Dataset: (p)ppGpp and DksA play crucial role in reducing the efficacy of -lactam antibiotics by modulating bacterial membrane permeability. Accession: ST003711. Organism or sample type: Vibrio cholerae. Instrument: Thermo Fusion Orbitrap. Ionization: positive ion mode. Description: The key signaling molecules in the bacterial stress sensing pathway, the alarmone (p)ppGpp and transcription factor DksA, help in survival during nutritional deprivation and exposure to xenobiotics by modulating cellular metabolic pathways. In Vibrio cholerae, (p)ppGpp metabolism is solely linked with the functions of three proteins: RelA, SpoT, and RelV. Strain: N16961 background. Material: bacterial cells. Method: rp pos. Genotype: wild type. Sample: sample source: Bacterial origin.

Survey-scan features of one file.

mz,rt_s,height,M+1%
253.143,520,9.7e3,-
93.070,520,9.3e3,-
94.065,522,2.6e4,-
123.081,522,2.2e4,-
781.165,522,2.0e4,47
255.123,522,1.8e4,-
757.188,522,1.6e4,-
449.114,522,1.5e4,-
116.107,522,1.4e4,-
478.146,522,1.3e4,-
203.179,522,1.3e4,-
88.969,522,1.3e4,-
429.089,522,1.2e4,-
216.129,522,1.1e4,-
265.253,522,1.0e4,-
102.009,522,1.0e4,-
192.008,522,9.9e3,-
189.091,522,9.5e3,-
130.963,524,3.6e4,-
251.164,524,2.1e4,-
109.065,524,2.1e4,-
331.209,524,1.7e4,-
113.019,524,1.5e4,-
225.148,524,1.5e4,-
309.227,524,1.5e4,-
237.185,524,1.3e4,-
111.044,524,8.7e3,-
161.060,525,3.3e4,-
394.347,525,1.2e4,-
116.053,525,1.2e4,-
103.006,525,9.5e3,-
477.146,527,3.5e4,-
335.110,527,2.7e4,-
221.117,527,2.6e4,-
231.159,527,2.1e4,-
112.120,527,2.0e4,-
165.091,527,1.6e4,-
173.961,527,1.1e4,-
127.979,527,1.1e4,-
151.005,527,1.0e4,-
161.012,527,1.0e4,-
158.963,527,8.4e3,-
207.159,529,4.0e4,-
256.154,529,3.0e4,-
205.121,529,2.8e4,-
185.080,529,1.6e4,-
289.105,529,1.3e4,-
247.227,529,1.1e4,-
259.190,529,9.0e3,-
183.138,531,4.3e4,-
291.120,531,3.4e4,-
286.165,531,3.3e4,-
267.122,531,8.3e3,-
181.084,531,8.2e3,-
181.122,532,3.6e4,-
140.032,532,2.1e4,-
263.089,532,1.9e4,-
221.117,532,1.8e4,-
265.142,532,1.4e4,-
177.090,534,1.8e4,-
263.125,534,1.7e4,-
183.101,534,1.4e4,-
100.112,534,1.3e4,-
250.103,534,1.2e4,-
253.253,534,9.0e3,-
243.159,534,8.5e3,-
165.091,536,2.7e4,-
298.954,536,2.7e4,-
251.125,536,2.3e4,-
229.143,536,2.1e4,-
158.012,536,1.2e4,-
520.139,536,1.1e4,-
143.959,536,1.1e4,-
81.053,536,9.0e3,-
185.117,538,3.4e4,-
144.138,538,2.8e4,-
207.138,538,2.1e4,-
172.979,538,1.1e4,-
441.152,539,3.8e4,-
249.149,539,3.5e4,-
419.170,539,3.1e4,-
275.125,539,2.8e4,-
253.144,539,2.6e4,-
277.105,539,2.6e4,-
243.099,539,1.6e4,-
442.301,539,1.5e4,-
302.144,539,1.3e4,-
241.084,539,1.3e4,-
186.222,539,1.3e4,-
219.138,539,1.2e4,-
259.227,539,1.0e4,-
112.076,539,8.4e3,-
256.160,541,1.7e4,-
125.133,541,1.7e4,-
362.660,541,1.6e4,-
421.031,541,1.4e4,-
138.055,541,1.2e4,-
239.089,541,1.1e4,-
307.116,543,3.9e4,-
189.089,543,3.2e4,-
